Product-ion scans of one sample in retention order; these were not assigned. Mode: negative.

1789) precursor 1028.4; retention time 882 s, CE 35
980.9 : 100;
819.8 : 47;
942.9 : 45;
844.3 : 41;
1006.8 : 30;
948.8 : 28;
1004.3 : 24;
941.9 : 22;
995.9 : 21;
617.1 : 19;
410.9 : 18;
892.9 : 15;
808.5 : 14;
828.2 : 12;
874.4 : 12;
947.8 : 10;
664.0 : 10;
1005.8 : 10;
960.7 : 10;
1007.7 : 10;
878.8 : 9;
865.8 : 8;
826.1 : 8;
413.0 : 6;
1028.1 : 6;
828.8 : 6;
666.2 : 6;
935.3 : 5

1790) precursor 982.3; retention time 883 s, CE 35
841.0 : 100;
618.9 : 62;
781.0 : 50;
517.0 : 49;
763.0 : 40;
601.0 : 39;
678.8 : 30;
842.1 : 18;
782.1 : 16;
721.1 : 16;
620.1 : 15;
456.9 : 13;
336.9 : 12;
559.1 : 11;
764.1 : 8;
602.0 : 6;
722.2 : 5;
560.0 : 4;
457.9 : 4;
680.0 : 4;
517.7 : 4;
935.0 : 3;
888.4 : 3;
912.3 : 3;
939.1 : 2;
936.7 : 2;
319.1 : 2;
935.7 : 2;
817.0 : 2;
438.9 : 1;
934.1 : 1;
911.6 : 1;
499.4 : 1;
896.3 : 1

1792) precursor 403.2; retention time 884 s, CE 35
179.0 : 100;
161.1 : 66;
385.1 : 35;
149.1 : 14;
162.1 : 9;
143.1 : 8;
180.0 : 7;
241.0 : 4;
386.1 : 3;
223.0 : 2;
334.9 : 2;
355.9 : 2;
197.0 : 2;
150.0 : 1;
360.1 : 1;
163.2 : 1;
123.0 : 1

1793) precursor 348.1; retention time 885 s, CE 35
207.0 : 100;
304.0 : 98;
290.8 : 30;
305.2 : 5;
208.0 : 4;
278.9 : 2;
210.9 : 1;
280.9 : 1

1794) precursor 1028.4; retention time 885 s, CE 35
820.0 : 100;
981.0 : 46;
842.9 : 37;
865.6 : 33;
631.1 : 32;
828.5 : 30;
867.0 : 29;
746.7 : 27;
981.8 : 24;
891.2 : 24;
886.2 : 22;
951.8 : 22;
876.4 : 21;
805.3 : 20;
984.3 : 20;
722.9 : 20;
890.6 : 17;
887.2 : 17;
1009.4 : 16;
979.8 : 15;
860.5 : 14;
869.3 : 14;
826.5 : 13;
767.4 : 13;
1006.3 : 12;
893.0 : 9;
934.8 : 7

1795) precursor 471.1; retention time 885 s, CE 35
425.1 : 100;
403.1 : 33;
426.2 : 15;
404.2 : 7;
424.1 : 2

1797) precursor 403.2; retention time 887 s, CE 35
179.1 : 100;
161.0 : 71;
385.1 : 32;
149.1 : 21;
180.1 : 10;
386.2 : 6;
242.2 : 6;
162.0 : 5;
195.1 : 5;
143.1 : 4;
223.0 : 3;
118.8 : 3;
241.2 : 3;
163.0 : 2;
225.0 : 1;
360.1 : 1;
222.0 : 1;
196.9 : 1;
133.0 : 1;
358.9 : 1;
131.0 : 1

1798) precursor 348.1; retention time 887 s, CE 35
303.9 : 100;
207.0 : 93;
290.8 : 28;
305.1 : 5;
208.1 : 4;
278.8 : 4;
210.9 : 1;
320.8 : 1

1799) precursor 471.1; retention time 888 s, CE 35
425.0 : 100;
403.1 : 37;
426.1 : 16;
404.1 : 7;
387.0 : 1;
306.2 : 1;
453.2 : 1

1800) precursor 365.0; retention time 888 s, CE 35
320.9 : 100;
211.0 : 77;
346.9 : 59;
153.0 : 42;
285.1 : 14;
322.1 : 14;
347.8 : 11;
154.1 : 5;
211.9 : 5;
319.2 : 4;
107.9 : 4;
286.3 : 2;
174.9 : 1;
277.1 : 1;
108.9 : 1;
348.5 : 1;
167.0 : 1;
151.2 : 1

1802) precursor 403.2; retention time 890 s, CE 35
179.1 : 100;
161.0 : 74;
385.1 : 38;
149.1 : 16;
180.2 : 12;
242.1 : 10;
143.1 : 9;
162.1 : 6;
241.0 : 5;
386.1 : 5;
335.0 : 4;
221.0 : 4;
197.1 : 4;
163.0 : 3;
222.9 : 3;
119.1 : 3;
221.8 : 2;
370.1 : 2;
357.7 : 2;
123.1 : 2;
195.1 : 2;
356.9 : 2;
360.0 : 2;
333.9 : 2;
130.8 : 2;
356.2 : 1;
158.9 : 1;
344.8 : 1;
366.1 : 1;
235.1 : 1

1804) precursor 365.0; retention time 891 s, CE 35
320.8 : 100;
210.9 : 82;
346.9 : 62;
153.0 : 45;
285.0 : 14;
322.0 : 12;
348.0 : 9;
212.0 : 4;
154.0 : 4;
319.0 : 2;
175.0 : 2;
108.9 : 2;
306.7 : 2;
295.9 : 2;
245.3 : 2;
285.9 : 2;
107.9 : 2;
296.9 : 1;
305.8 : 1;
179.2 : 1;
303.8 : 1;
218.9 : 1

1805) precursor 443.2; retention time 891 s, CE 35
220.9 : 100;
219.0 : 36;
223.0 : 33;
306.1 : 25;
347.8 : 18;
222.0 : 17;
161.0 : 17;
396.7 : 17;
374.2 : 17;
399.8 : 16;
395.9 : 14;
386.9 : 13;
374.9 : 13;
373.2 : 10;
220.0 : 10;
353.0 : 10;
288.9 : 9;
281.0 : 8;
286.9 : 8;
172.2 : 7;
238.2 : 7;
384.9 : 6;
424.9 : 6;
398.8 : 6;
320.2 : 4;
385.6 : 4;
358.4 : 4;
376.1 : 4;
162.9 : 4;
237.0 : 4;
354.2 : 4;
362.4 : 3;
143.0 : 3;
426.8 : 3;
203.2 : 3;
425.6 : 3

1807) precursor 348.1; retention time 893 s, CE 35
304.1 : 100;
207.0 : 98;
290.9 : 30;
305.2 : 5;
208.0 : 4;
278.9 : 2;
211.0 : 2;
280.9 : 1

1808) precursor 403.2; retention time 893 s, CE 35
179.0 : 100;
161.0 : 67;
385.1 : 50;
242.1 : 21;
149.1 : 18;
241.1 : 15;
334.9 : 10;
180.2 : 9;
386.1 : 9;
333.9 : 8;
163.0 : 8;
221.0 : 7;
162.1 : 5;
344.9 : 5;
357.0 : 4;
235.0 : 4;
223.1 : 4;
358.0 : 3;
143.0 : 3;
356.1 : 3;
144.9 : 3;
358.8 : 3;
133.0 : 3;
134.9 : 2;
331.0 : 2;
361.0 : 2;
373.0 : 2;
150.1 : 2;
123.0 : 2;
383.2 : 2;
195.2 : 2;
282.8 : 2;
205.0 : 2;
267.0 : 2;
119.1 : 2;
346.9 : 2

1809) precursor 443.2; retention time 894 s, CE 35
220.8 : 100;
218.9 : 50;
222.9 : 27;
348.0 : 23;
374.9 : 22;
353.0 : 18;
219.9 : 15;
396.8 : 13;
395.9 : 12;
306.0 : 12;
281.1 : 11;
425.2 : 10;
399.0 : 10;
222.0 : 9;
237.2 : 9;
161.0 : 9;
289.0 : 8;
397.8 : 7;
143.0 : 7;
400.2 : 7;
163.0 : 6;
165.0 : 5;
387.0 : 5;
223.9 : 4;
385.0 : 4;
286.9 : 4;
358.1 : 4;
360.1 : 3;
424.3 : 3;
294.9 : 3;
149.0 : 3;
291.1 : 3;
303.3 : 3;
159.0 : 3;
323.0 : 3;
376.0 : 3

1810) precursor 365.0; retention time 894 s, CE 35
321.0 : 100;
210.9 : 88;
346.9 : 73;
153.0 : 48;
284.9 : 16;
322.0 : 10;
348.0 : 10;
212.1 : 3;
319.8 : 3;
318.8 : 2;
278.9 : 2;
153.9 : 2;
108.1 : 2;
280.8 : 1;
286.0 : 1;
279.7 : 1;
175.1 : 1;
228.8 : 1;
109.0 : 1

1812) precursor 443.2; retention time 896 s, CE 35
220.9 : 100;
219.0 : 46;
400.0 : 26;
222.8 : 23;
397.8 : 19;
425.2 : 18;
396.0 : 17;
397.0 : 15;
347.6 : 15;
386.9 : 14;
306.1 : 13;
236.9 : 12;
221.9 : 10;
374.6 : 9;
353.0 : 8;
357.8 : 8;
280.8 : 7;
162.7 : 7;
373.2 : 6;
359.7 : 6;
398.9 : 5;
220.0 : 5;
160.9 : 5;
290.6 : 5;
426.1 : 5;
291.2 : 4;
163.6 : 4;
313.1 : 4;
164.9 : 4;
384.8 : 4;
190.0 : 4;
405.3 : 3;
282.3 : 3;
171.2 : 3;
340.8 : 3;
443.5 : 3

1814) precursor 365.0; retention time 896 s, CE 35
320.9 : 100;
210.9 : 94;
346.9 : 75;
152.9 : 53;
285.0 : 18;
321.9 : 17;
348.1 : 7;
212.0 : 5;
318.9 : 4;
153.9 : 4;
319.8 : 2;
286.1 : 2;
279.7 : 2;
175.0 : 2;
296.7 : 2;
109.0 : 1;
167.1 : 1;
122.8 : 1;
108.0 : 1;
308.0 : 1

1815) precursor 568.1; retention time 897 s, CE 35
347.8 : 100;
521.6 : 27;
207.0 : 23;
304.2 : 19;
522.8 : 10;
500.8 : 7;
484.6 : 6;
218.9 : 6;
348.9 : 6;
483.6 : 5;
520.0 : 4;
511.0 : 4;
214.7 : 4;
404.9 : 3;
480.8 : 3;
549.2 : 3;
548.2 : 3;
499.0 : 3;
389.2 : 3;
326.7 : 3;
367.2 : 3;
386.8 : 3;
499.9 : 2;
477.0 : 2;
497.0 : 2;
538.8 : 2;
536.3 : 2;
336.9 : 2;
404.2 : 2;
464.8 : 2;
432.7 : 2;
385.0 : 2;
558.4 : 2;
382.9 : 2;
424.3 : 1;
329.2 : 1

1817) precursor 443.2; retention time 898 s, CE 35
220.8 : 100;
218.8 : 29;
395.7 : 21;
306.1 : 20;
396.8 : 18;
353.0 : 16;
161.1 : 16;
398.8 : 16;
222.8 : 15;
237.2 : 11;
424.8 : 11;
374.2 : 11;
222.0 : 10;
400.0 : 9;
189.2 : 8;
375.9 : 8;
219.8 : 8;
357.3 : 7;
163.0 : 6;
375.0 : 6;
347.9 : 6;
386.9 : 5;
143.9 : 5;
290.9 : 5;
354.0 : 5;
289.1 : 5;
406.9 : 5;
378.8 : 4;
281.1 : 4;
325.9 : 4;
389.2 : 4;
207.2 : 4;
397.9 : 4;
366.4 : 4;
143.1 : 3;
179.0 : 3

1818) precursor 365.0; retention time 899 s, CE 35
320.9 : 100;
210.9 : 88;
347.0 : 68;
153.0 : 46;
322.0 : 14;
285.0 : 14;
348.1 : 9;
211.9 : 6;
319.3 : 3;
318.4 : 2;
307.9 : 2;
278.9 : 2;
345.9 : 2;
286.1 : 2;
174.9 : 1;
296.8 : 1;
108.0 : 1;
109.0 : 1;
154.0 : 1;
166.7 : 1

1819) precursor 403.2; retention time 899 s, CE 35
385.0 : 100;
161.1 : 78;
179.2 : 76;
221.0 : 48;
242.0 : 43;
334.2 : 30;
356.9 : 28;
241.1 : 28;
163.0 : 26;
357.9 : 23;
370.0 : 22;
223.0 : 19;
343.3 : 18;
334.9 : 17;
360.0 : 15;
222.1 : 11;
148.9 : 11;
180.1 : 11;
366.0 : 10;
144.9 : 9;
143.0 : 8;
386.1 : 8;
344.4 : 8;
130.9 : 8;
340.8 : 8;
358.8 : 8;
151.0 : 7;
361.0 : 7;
150.2 : 7;
402.9 : 6;
235.2 : 4;
372.3 : 4;
383.3 : 4;
268.1 : 4;
387.4 : 4;
282.2 : 4

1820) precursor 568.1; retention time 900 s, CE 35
347.8 : 100;
207.1 : 16;
304.1 : 14;
520.9 : 8;
348.9 : 6;
500.9 : 6;
520.1 : 5;
522.9 : 4;
482.6 : 3;
432.4 : 3;
484.1 : 3;
416.1 : 3;
511.0 : 3;
404.6 : 3;
521.8 : 3;
499.0 : 2;
218.9 : 2;
436.9 : 2;
484.9 : 2;
405.9 : 2;
499.8 : 2;
465.1 : 2;
331.5 : 2;
476.0 : 2;
509.0 : 2;
324.4 : 2;
215.8 : 1;
341.0 : 1;
344.2 : 1;
504.0 : 1;
407.2 : 1;
483.4 : 1;
381.4 : 1;
388.4 : 1;
288.9 : 1

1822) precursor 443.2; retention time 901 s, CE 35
220.9 : 100;
397.2 : 25;
219.0 : 25;
398.9 : 24;
221.9 : 20;
219.9 : 15;
160.9 : 15;
399.9 : 14;
222.9 : 12;
347.5 : 12;
237.0 : 12;
398.2 : 11;
353.1 : 10;
358.8 : 10;
288.9 : 8;
287.0 : 7;
386.9 : 7;
373.1 : 7;
374.7 : 7;
306.1 : 6;
407.1 : 5;
281.2 : 5;
131.1 : 5;
373.9 : 5;
376.2 : 4;
425.1 : 4;
405.2 : 4;
441.2 : 4;
365.2 : 4;
143.0 : 3;
291.6 : 3;
419.8 : 3;
238.0 : 3;
223.9 : 3;
394.9 : 3;
361.0 : 3

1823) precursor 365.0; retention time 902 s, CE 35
210.9 : 100;
320.9 : 99;
346.9 : 78;
152.9 : 52;
285.1 : 18;
321.9 : 18;
348.0 : 12;
211.9 : 7;
319.9 : 6;
154.0 : 5;
109.0 : 3;
319.0 : 2;
286.1 : 2;
174.9 : 1;
107.9 : 1;
317.9 : 1;
345.5 : 1;
219.1 : 1;
308.9 : 1;
278.9 : 1;
308.0 : 1

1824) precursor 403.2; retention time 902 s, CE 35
385.1 : 100;
242.0 : 92;
161.1 : 85;
179.0 : 82;
241.0 : 36;
333.8 : 23;
356.8 : 23;
223.1 : 22;
335.0 : 21;
221.0 : 20;
149.0 : 19;
180.1 : 18;
358.3 : 17;
335.9 : 17;
344.9 : 17;
360.0 : 14;
163.1 : 12;
134.8 : 12;
359.4 : 11;
131.0 : 10;
386.0 : 9;
145.1 : 8;
150.1 : 8;
235.1 : 8;
143.3 : 7;
224.2 : 7;
370.2 : 6;
263.1 : 6;
218.9 : 6;
366.9 : 6;
351.0 : 6;
211.2 : 6;
330.0 : 5;
286.7 : 5;
278.3 : 5;
189.0 : 5

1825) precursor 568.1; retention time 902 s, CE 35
347.9 : 100;
207.1 : 19;
521.7 : 18;
304.1 : 16;
522.9 : 7;
520.7 : 7;
387.0 : 6;
501.0 : 5;
499.0 : 5;
453.8 : 2;
548.9 : 2;
437.4 : 2;
404.3 : 2;
484.6 : 2;
430.7 : 2;
550.5 : 2;
496.9 : 2;
500.2 : 2;
414.9 : 1;
479.7 : 1;
530.8 : 1;
535.2 : 1;
388.9 : 1;
403.1 : 1;
421.4 : 1;
416.5 : 1;
487.2 : 1;
398.8 : 1;
349.6 : 1

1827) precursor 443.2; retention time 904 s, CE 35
220.9 : 100;
398.9 : 49;
218.9 : 46;
223.0 : 43;
400.0 : 39;
397.2 : 35;
425.0 : 33;
305.9 : 32;
348.0 : 27;
353.0 : 23;
397.9 : 23;
237.1 : 20;
396.2 : 17;
161.0 : 17;
386.8 : 17;
220.2 : 15;
143.1 : 15;
221.9 : 15;
375.0 : 15;
423.9 : 13;
425.9 : 11;
287.1 : 10;
162.9 : 10;
407.1 : 9;
358.9 : 8;
236.1 : 8;
373.0 : 8;
281.0 : 7;
383.2 : 7;
426.8 : 6;
357.1 : 6;
442.8 : 6;
149.0 : 6;
279.9 : 6;
189.3 : 5;
321.1 : 5

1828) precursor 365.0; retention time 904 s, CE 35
320.9 : 100;
211.0 : 94;
346.9 : 79;
152.9 : 56;
285.2 : 18;
321.9 : 17;
347.9 : 9;
320.2 : 8;
212.0 : 5;
154.0 : 5;
279.1 : 4;
108.9 : 3;
319.2 : 2;
107.9 : 2;
286.1 : 2;
261.0 : 2;
167.1 : 1;
296.6 : 1;
138.7 : 1

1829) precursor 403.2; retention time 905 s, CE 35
242.1 : 100;
161.0 : 95;
179.1 : 90;
385.1 : 75;
163.0 : 51;
220.9 : 32;
223.0 : 32;
358.9 : 29;
356.9 : 26;
356.0 : 26;
358.0 : 25;
344.9 : 25;
130.9 : 24;
241.1 : 24;
386.0 : 22;
361.1 : 22;
335.3 : 19;
334.4 : 17;
359.9 : 16;
197.0 : 15;
205.2 : 14;
180.0 : 11;
143.0 : 11;
277.1 : 10;
370.0 : 10;
311.6 : 10;
384.4 : 9;
224.1 : 9;
164.9 : 9;
211.2 : 8;
245.1 : 7;
347.1 : 7;
119.0 : 7;
339.0 : 7;
120.9 : 7;
373.3 : 7

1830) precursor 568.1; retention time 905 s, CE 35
347.9 : 100;
207.0 : 25;
521.0 : 17;
304.1 : 13;
521.8 : 12;
522.8 : 9;
501.0 : 8;
551.0 : 7;
323.0 : 4;
498.9 : 4;
524.1 : 4;
463.2 : 4;
508.8 : 3;
499.8 : 3;
219.0 : 3;
416.1 : 2;
549.8 : 2;
404.1 : 2;
497.2 : 2;
208.1 : 2;
443.1 : 2;
324.0 : 2;
305.0 : 2;
548.8 : 2;
559.1 : 1;
368.3 : 1;
349.1 : 1;
411.3 : 1;
524.9 : 1;
432.5 : 1

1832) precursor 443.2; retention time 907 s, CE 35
220.9 : 100;
219.0 : 59;
398.9 : 58;
425.0 : 50;
400.0 : 29;
396.8 : 27;
396.0 : 26;
348.0 : 26;
223.0 : 26;
219.9 : 25;
353.0 : 24;
237.2 : 17;
306.1 : 15;
374.9 : 12;
426.1 : 12;
161.0 : 12;
386.9 : 11;
223.9 : 11;
397.8 : 11;
189.2 : 10;
162.9 : 10;
407.2 : 10;
221.9 : 10;
287.0 : 10;
288.8 : 9;
179.1 : 8;
358.8 : 8;
381.2 : 8;
281.3 : 8;
374.2 : 8;
164.9 : 8;
373.2 : 8;
423.1 : 7;
300.6 : 7;
353.9 : 6;
357.6 : 6

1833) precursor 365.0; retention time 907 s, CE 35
211.0 : 100;
321.0 : 99;
347.0 : 69;
152.9 : 46;
285.0 : 18;
322.1 : 10;
348.0 : 7;
153.8 : 5;
212.0 : 5;
279.2 : 5;
320.0 : 4;
107.9 : 3;
286.2 : 2;
108.9 : 2;
175.0 : 2;
318.7 : 2;
261.1 : 1;
304.1 : 1

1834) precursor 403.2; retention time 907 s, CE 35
242.1 : 100;
161.0 : 90;
223.1 : 78;
179.2 : 69;
385.1 : 62;
163.0 : 36;
221.0 : 34;
334.9 : 28;
356.9 : 26;
386.0 : 25;
241.1 : 23;
358.9 : 23;
357.9 : 19;
360.0 : 19;
334.0 : 16;
234.9 : 16;
356.0 : 14;
384.5 : 14;
197.1 : 12;
325.9 : 11;
344.9 : 11;
148.7 : 11;
145.0 : 10;
370.1 : 10;
366.5 : 8;
301.2 : 8;
134.9 : 7;
131.0 : 7;
331.0 : 7;
314.1 : 7;
341.1 : 7;
304.9 : 7;
361.3 : 7;
306.3 : 6;
335.9 : 5;
211.1 : 5

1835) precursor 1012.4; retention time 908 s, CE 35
870.9 : 100;
811.0 : 87;
648.9 : 78;
793.0 : 76;
546.9 : 74;
631.1 : 61;
708.9 : 50;
751.1 : 32;
487.0 : 32;
589.1 : 29;
812.1 : 27;
872.1 : 25;
650.0 : 24;
794.1 : 16;
632.0 : 16;
367.1 : 15;
547.9 : 12;
752.1 : 11;
710.0 : 10;
488.1 : 9;
804.1 : 7;
349.0 : 7;
289.1 : 6;
589.8 : 6;
790.8 : 4;
468.6 : 4;
964.2 : 3;
691.0 : 3;
966.0 : 3;
988.0 : 3;
964.8 : 3;
943.7 : 3;
789.8 : 2;
944.8 : 2;
803.4 : 2;
791.4 : 2

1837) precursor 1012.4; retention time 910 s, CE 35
648.9 : 100;
871.0 : 98;
811.0 : 79;
546.9 : 74;
793.0 : 60;
631.0 : 50;
708.9 : 39;
751.0 : 35;
486.9 : 34;
589.0 : 30;
872.1 : 23;
649.9 : 22;
812.1 : 19;
752.1 : 14;
548.0 : 13;
366.9 : 12;
632.0 : 11;
794.0 : 11;
710.1 : 7;
590.2 : 5;
803.6 : 5;
964.6 : 4;
488.0 : 4;
349.0 : 3;
804.6 : 3;
691.3 : 2;
965.9 : 2;
790.3 : 2;
529.8 : 1;
385.1 : 1;
995.0 : 1;
845.2 : 1;
367.7 : 1;
982.5 : 1

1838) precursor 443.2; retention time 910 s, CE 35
221.0 : 100;
218.9 : 53;
425.0 : 51;
398.7 : 50;
222.9 : 27;
400.0 : 24;
397.1 : 22;
306.0 : 19;
374.9 : 18;
348.1 : 18;
237.1 : 17;
222.0 : 16;
161.0 : 16;
352.9 : 16;
425.9 : 12;
396.3 : 10;
163.0 : 10;
164.8 : 9;
220.2 : 9;
358.9 : 9;
357.1 : 9;
374.1 : 9;
281.1 : 7;
395.4 : 7;
441.5 : 7;
235.0 : 6;
238.2 : 6;
381.2 : 6;
346.4 : 5;
341.0 : 5;
131.1 : 5;
401.3 : 4;
143.2 : 4;
339.2 : 4;
262.9 : 4;
149.2 : 4

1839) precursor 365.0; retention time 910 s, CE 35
321.0 : 100;
211.0 : 95;
346.9 : 89;
152.9 : 61;
285.1 : 14;
322.1 : 13;
348.0 : 8;
212.0 : 7;
320.0 : 6;
154.0 : 5;
318.9 : 3;
286.1 : 2;
278.9 : 2;
307.9 : 2;
108.9 : 2;
179.0 : 1;
307.2 : 1

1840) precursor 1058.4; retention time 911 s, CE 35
1010.6 : 100;
1011.8 : 62;
1036.2 : 40;
871.6 : 35;
1012.9 : 31;
1037.2 : 29;
663.8 : 21;
974.4 : 20;
817.1 : 20;
1039.5 : 20;
968.1 : 18;
917.2 : 17;
647.8 : 17;
775.1 : 15;
961.6 : 15;
989.4 : 14;
957.3 : 14;
749.2 : 13;
994.4 : 12;
909.8 : 11;
691.9 : 10;
944.0 : 9;
849.9 : 9;
1038.9 : 7;
1038.2 : 6

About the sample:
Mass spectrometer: Thermo Scientific LTQ FT
